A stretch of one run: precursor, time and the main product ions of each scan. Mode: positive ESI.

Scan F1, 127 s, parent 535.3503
strong (>30%): 535.3469
medium (5-30%): 307.1077 363.1701 434.1589 453.1783 475.2691 475.2961 476.2262 476.2698
weak (<5%): 104.1055 256.9666 277.2137 414.9538 419.2356 432.9595 475.3632 503.3690 518.2353

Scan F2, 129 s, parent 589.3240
strong (>30%): 589.3281
medium (5-30%): 59.0626 571.4359
weak (<5%): 275.2024 309.2043 311.1554 311.2425 311.2599 337.2375 339.2462 414.2888 426.3381 473.2600 531.3699 554.3636 571.3776 571.3996 571.4721

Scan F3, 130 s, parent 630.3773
strong (>30%): 630.3858
medium (5-30%): 119.0856 263.1299 351.2249 397.2059 527.1976 531.2715 595.4241 613.5049 618.4855
weak (<5%): 100.1106 203.0063 262.0909 332.1921 411.1779 518.9908 570.2480 571.2950

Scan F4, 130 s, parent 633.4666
strong (>30%): 573.4156
medium (5-30%): 573.3480 591.4273
weak (<5%): 261.0410 353.2282 377.1280 377.1949 532.3394 548.3166 615.4322 615.4625 631.4167

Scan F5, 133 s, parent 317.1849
strong (>30%): 317.1875
medium (5-30%): 136.9256 256.9650 281.2486 299.1366 300.2511
weak (<5%): 55.0577 125.1330 193.1560 282.2507 299.2556

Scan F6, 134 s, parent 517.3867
strong (>30%): 517.3851
medium (5-30%): 237.1455
weak (<5%): 104.1077 239.1606 245.1564 293.2073 303.2326 321.2398 397.1883 397.2716 415.1996 437.1992 457.1800 457.2550 457.2929 458.2745 458.2927 473.3853

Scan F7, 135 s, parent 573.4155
strong (>30%): 573.4156
medium (5-30%): 453.1835 471.1935
weak (<5%): 261.0419 279.0501 295.1952 387.3237 513.2422 513.3253 531.3370 555.4406

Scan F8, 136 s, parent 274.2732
strong (>30%): 274.2726
medium (5-30%): 55.0553 88.0764 88.1135 119.0828 212.2355 257.1523 257.2235
weak (<5%): 179.1457

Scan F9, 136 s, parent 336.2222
strong (>30%): 295.1937 313.2049
medium (5-30%): 331.2157
weak (<5%): 56.9697 81.0705 105.0683 119.0143 133.0962 135.1162 137.0912 149.0226 294.2746 319.2804 319.2973

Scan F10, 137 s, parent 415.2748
strong (>30%): 295.1941 313.2048
medium (5-30%): 331.2151 355.2159
weak (<5%): 312.2068 355.2504 373.2251 373.2614 415.2747

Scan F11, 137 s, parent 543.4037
strong (>30%): 543.4006
medium (5-30%): 321.2413
weak (<5%): 104.1065 240.0973 319.2216 341.3179 373.1993 472.4239 484.2418 525.3882

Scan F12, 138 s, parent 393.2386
strong (>30%): 376.2592 393.2411
medium (5-30%): 149.0225 150.0260 281.1754 311.1754
weak (<5%): 57.0722 95.0863 109.0985 151.0242 272.9395 292.2018 305.2178 329.1881 333.2102 352.2025 375.2902 375.3326

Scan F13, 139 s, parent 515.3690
strong (>30%): 515.3713
medium (5-30%): 247.1651 265.1759 273.1815 291.1957 411.1717 455.1841
weak (<5%): 235.1239 258.2755 263.1544 289.1699 303.2374 444.3811 455.2117 473.1906 497.3501 498.3972 498.4255

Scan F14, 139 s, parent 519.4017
strong (>30%): 519.4022
medium (5-30%): 239.1619 459.1968 460.2496
weak (<5%): 159.0615 295.2215 301.2108 303.2298 314.2775 321.2373 333.2759 382.3018 458.7733 459.2278 460.2822 475.3716 501.3967 517.7666

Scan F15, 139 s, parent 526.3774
strong (>30%): 184.0719 526.3774
medium (5-30%): 185.0760 186.0769 508.3681
weak (<5%): 86.0965 87.1001 104.1056 105.1094 124.9991 133.0863 327.2043 343.3202 466.3327 509.4081 524.6921

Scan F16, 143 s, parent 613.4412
strong (>30%): 578.4854 596.4971 613.4435
medium (5-30%): 335.1251 392.3603 406.3763 436.3505 560.4745
weak (<5%): 185.1164 279.2321 280.2344 361.2319 418.3438 435.3470 450.2670 526.3799 553.3685 595.4315

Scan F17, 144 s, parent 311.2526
strong (>30%): 311.2561
medium (5-30%): 81.0717 112.9947 165.1314 240.1008 251.0506 282.1667 294.1488
weak (<5%): 86.0955 104.1055 118.9249 123.1183 125.0007 162.9469 184.0729 192.9568 209.1178 279.1974

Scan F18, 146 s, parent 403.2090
strong (>30%): 321.2101 339.2195 343.2026
medium (5-30%): 284.2693
weak (<5%): 342.9613

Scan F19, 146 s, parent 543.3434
strong (>30%): 543.3455
medium (5-30%): 104.1069 506.3610 513.8080
weak (<5%): 162.9462 184.0726 240.0984 341.3052 342.3069 447.2169 459.2163 477.2278 503.2432 506.2921 507.2950 507.3665 514.3101 541.5919

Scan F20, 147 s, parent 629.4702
strong (>30%): 629.4758
medium (5-30%): 104.1078 488.2785 547.3557
weak (<5%): 105.1115 106.1198 363.0870 465.2401 466.2397 487.2787 546.3521 569.3386 569.3802 611.3962 612.4641 627.4480

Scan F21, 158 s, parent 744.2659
strong (>30%): 659.2865 744.2638
medium (5-30%): 700.2819
weak (<5%): 107.9659 184.0686 643.3157 660.2913 661.3236 662.2927

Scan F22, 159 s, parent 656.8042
strong (>30%): 581.2430 637.3061 639.3122 640.3141
medium (5-30%): 337.0237 393.0865 525.1805 582.2458 583.2499 584.2528 638.3083 654.3318 656.8086
weak (<5%): 469.1184 526.1848 527.1870 528.1877 648.2966

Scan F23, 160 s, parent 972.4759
strong (>30%): 637.3060
medium (5-30%): 581.2429 638.3104 654.3325 972.4825
weak (<5%): 525.1811 582.2471 655.3361

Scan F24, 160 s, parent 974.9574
strong (>30%): 637.3055 659.2877 974.9587
medium (5-30%): 581.2419 638.3085 654.3317 660.2926
weak (<5%): 525.1790 582.2470 639.3120 655.3351 966.4464 966.9474

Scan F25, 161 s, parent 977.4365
strong (>30%): 659.2877 977.4376
medium (5-30%): 660.2911
weak (<5%): 659.7869

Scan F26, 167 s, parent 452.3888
strong (>30%): 239.1482 435.3687 452.3931
medium (5-30%): 89.0594 133.0851 177.1105 392.2141 416.3588 417.3302 434.3713
weak (<5%): 149.0213 151.0963 195.1216 261.9745 317.1929 399.3225 410.2212 434.4001

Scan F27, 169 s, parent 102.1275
strong (>30%): 60.0471 60.0831 102.1292
medium (5-30%): 58.0675
weak (<5%): 57.0718 72.0815 74.0983

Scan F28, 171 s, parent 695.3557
strong (>30%): 695.3583
medium (5-30%): 59.0633 619.4927 635.4579
weak (<5%): 339.2487 355.2100 373.2289 580.5425 619.4695 619.5415 635.3947 693.0992

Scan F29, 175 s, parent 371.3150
strong (>30%): 129.0543 355.0710 371.3177
medium (5-30%): 59.0627 71.0873 73.0491 101.0607 111.0443 147.0669 176.1549 241.1800 259.1901 266.9969 281.0503 285.0102 299.0650 310.3138 355.2214

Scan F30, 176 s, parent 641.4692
strong (>30%): 641.4720
medium (5-30%): 361.2317
weak (<5%): 59.0603 88.1122 299.1413 301.1389 325.2161 345.1585 359.2119 581.2327 581.3759 583.2445 583.2541 605.2371 606.5208 623.1868 623.4133 624.5175

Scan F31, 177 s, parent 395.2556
strong (>30%): 395.2555
medium (5-30%): 321.2089 335.2235 353.2327 377.3414 378.3270
weak (<5%): 59.0633 125.1347 161.1358 195.1214 196.1254 257.2196 316.8885 334.8595 339.2097 363.3207 376.9334 377.3050

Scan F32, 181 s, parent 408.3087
strong (>30%): 221.1743 250.1774 266.1726 408.3094
medium (5-30%): 81.0193 164.1031 178.1200 195.1214 206.1510 220.1674 248.1601 362.3037 391.3437 406.2922
weak (<5%): 94.0293 192.1357 222.1824 249.1730

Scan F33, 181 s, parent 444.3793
strong (>30%): 59.0621 444.3812
medium (5-30%): 427.3820
weak (<5%): 88.1142 109.1004 175.1277 177.1610 185.1150 325.3141 345.3496 381.3727 391.3568 395.3553 408.3948 427.3494

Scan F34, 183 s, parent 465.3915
strong (>30%): 465.3909
medium (5-30%): 405.2287
weak (<5%): 74.0981 227.1806 344.0235 423.2424 429.3514 447.3783 447.4192

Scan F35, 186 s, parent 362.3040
strong (>30%): 327.2889 345.2991 362.3026
medium (5-30%): 253.2524
weak (<5%): 57.0716 71.0862 81.0692 83.0842 85.1016 95.0860 97.1021 109.1009 120.1022 123.1165 137.1337 235.2454 271.2613 309.2472

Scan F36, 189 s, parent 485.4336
strong (>30%): 323.2240 324.2273 342.2365
medium (5-30%): 307.2450 341.2374 384.2494 384.2882 425.2229 425.2466 425.3044 485.4403
weak (<5%): 59.0613 100.1105 383.2511 402.2938 425.2782 427.2983 444.2637

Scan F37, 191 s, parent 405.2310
strong (>30%): 323.2252 405.2286
medium (5-30%): 253.2510 293.2480 307.2662 327.2900 341.2357 345.2114 364.2505
weak (<5%): 67.0562 95.0846 123.1184 137.1357 279.2372 321.2899 345.3030 359.3173 387.3783

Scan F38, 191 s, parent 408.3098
strong (>30%): 221.1754 250.1770 266.1713 362.3022 391.3386 408.3113
medium (5-30%): 81.0191 94.0266 149.0209 164.1039 195.1213 206.1495 248.1656 249.2046 278.2088 307.2482 325.2636 406.2964

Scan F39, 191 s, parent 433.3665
strong (>30%): 433.3650
medium (5-30%): 367.2809 373.2888 415.3580
weak (<5%): 135.1165 211.0922 373.3160 397.3480 415.1712 415.3113

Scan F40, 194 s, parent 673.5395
strong (>30%): 329.2426 673.5340
medium (5-30%): 367.2816 613.5079
weak (<5%): 389.2626 599.4979 613.4186 631.5078 631.5227

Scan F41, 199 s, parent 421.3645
strong (>30%): 421.3654
medium (5-30%): 169.0258 257.0022
weak (<5%): 112.9996 214.9530 256.9670 275.0114 300.9901 305.0871 326.0421 338.9824 339.2059 361.1494 361.3132 389.3017 403.3206 403.3520 404.1492

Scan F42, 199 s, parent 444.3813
strong (>30%): 59.0625 444.3802
medium (5-30%): 324.2310 342.2401
weak (<5%): 199.1689 309.2104 310.2114 311.2946 323.2246 328.2229 341.2379 363.2917 381.3703 384.2537 384.2839 395.3204 409.3668 427.3810

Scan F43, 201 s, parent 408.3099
strong (>30%): 221.1747 250.1780 266.1727 362.3033 408.3091
medium (5-30%): 81.0190 94.0266 150.0877 164.1034 178.1196 192.1361 195.1215 206.1520 220.1671 222.1829 236.1618 248.1618
weak (<5%): 294.1691

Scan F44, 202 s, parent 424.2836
strong (>30%): 237.1480 323.2244 424.2827
medium (5-30%): 222.1213 239.1444 266.1509 310.1410 341.2346
weak (<5%): 96.9913 166.0717 194.0952 236.1376 265.1469 266.1892 359.2486 364.2218 378.2791 407.3434

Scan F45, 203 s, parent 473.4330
strong (>30%): 88.1134 413.2663 473.4305
medium (5-30%): 59.0634 88.0775 455.3358
weak (<5%): 74.0964

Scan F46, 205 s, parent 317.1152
strong (>30%): 256.9628 274.9767 317.1123
medium (5-30%): 81.0740 83.0850 98.9741 257.2454 264.2432 281.2697 299.1406
weak (<5%): 163.1465 282.2516

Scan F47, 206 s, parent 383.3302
strong (>30%): 301.1416 383.3305
medium (5-30%): 323.2258
weak (<5%): 81.0707 154.9324 157.1025 256.9603 318.9781 322.9883 323.1761 323.2839 327.2010 333.2760 334.2835 341.2356 351.2901 357.0190 365.3241

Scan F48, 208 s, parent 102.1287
strong (>30%): 60.0465 102.1282
medium (5-30%): 58.0672 60.0824
weak (<5%): 53.0051 57.0698 72.0811 74.0972

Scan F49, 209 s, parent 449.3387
strong (>30%): 59.0622
medium (5-30%): 449.3338
weak (<5%): 88.1131 417.3365

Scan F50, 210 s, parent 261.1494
strong (>30%): 98.9746 141.0036 160.0347
medium (5-30%): 99.9793 139.9998 159.0001 159.0307 159.9988 177.0438 178.0461 200.9725 201.0139 201.0623 203.0963
weak (<5%): 116.9999 123.0825 178.0056 201.1660

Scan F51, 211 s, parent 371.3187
strong (>30%): 129.0541 147.0622 259.1917
medium (5-30%): 57.0758 59.0631 71.0865 101.0608 111.0444 214.1613 241.1787 265.0194 268.2608 312.2944 354.3038 354.3781 355.0713 355.1078 355.2155

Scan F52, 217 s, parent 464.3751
strong (>30%): 74.0977 464.3747
medium (5-30%): 165.0897 171.1365 429.0878 429.3735 446.4094
weak (<5%): 88.1130 341.0217 343.0121 404.3212 419.3767 423.3517 431.0844 446.3690 447.1185 447.2967 447.3702

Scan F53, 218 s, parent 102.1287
strong (>30%): 60.0463 102.1281
medium (5-30%): 58.0681 60.0826
weak (<5%): 53.0059 74.0968

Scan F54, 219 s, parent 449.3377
strong (>30%): 59.0626 449.3384
medium (5-30%): 389.3172 431.3936

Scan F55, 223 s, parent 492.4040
strong (>30%): 102.1278 363.1719 419.2325 475.2970 492.4038
medium (5-30%): 251.0467 307.1104 433.2703 475.1920
weak (<5%): 88.1134 100.1120 102.0915 163.0117 380.1683 383.0323 436.2310 451.3456 469.3557

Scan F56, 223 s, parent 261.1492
strong (>30%): 98.9760 140.0009 141.0059
medium (5-30%): 62.9800 99.9790 116.9856 140.0358 158.9950 159.0319 159.0526 159.9973 160.0376 161.1356 177.0432 201.0173 201.0623 218.1893 220.0915

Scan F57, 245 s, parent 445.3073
strong (>30%): 445.3058
weak (<5%): 59.0673 107.0874 186.1206 325.0378 325.2738 341.0130 409.3309 427.3592 428.3722

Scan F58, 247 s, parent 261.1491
strong (>30%): 98.9749
medium (5-30%): 99.9785 140.0014 141.0049 158.9967 159.0349 159.0438 160.0362 178.0115 178.0491 201.0628
weak (<5%): 99.0110 99.9855 116.9901 140.9854 159.0141 159.9998 177.0443

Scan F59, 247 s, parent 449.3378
strong (>30%): 59.0618 449.3365
medium (5-30%): 407.2885
weak (<5%): 189.1605 307.2610 431.3744 431.3832

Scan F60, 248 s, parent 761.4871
strong (>30%): 219.1739 761.4841
medium (5-30%): 744.4563
weak (<5%): 179.1051 184.0719 203.1426 576.2732 632.3376 688.3959 701.4069 759.0425

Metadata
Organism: Homo sapiens
Study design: Serum lipidomics of patients with secondary progressive multiple sclerosis (SPMS) compared with benign multiple sclerosis (BMS). The aim is to find lipid biomarkers that distinguish SPMS from BMS. Pooled plasma, lipid standards and experiment pool runs serve as controls.
Preparation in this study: Serum lipid extraction.
Material: serum
Clinical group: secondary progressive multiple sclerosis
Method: LC-QTOF positive mode
Study: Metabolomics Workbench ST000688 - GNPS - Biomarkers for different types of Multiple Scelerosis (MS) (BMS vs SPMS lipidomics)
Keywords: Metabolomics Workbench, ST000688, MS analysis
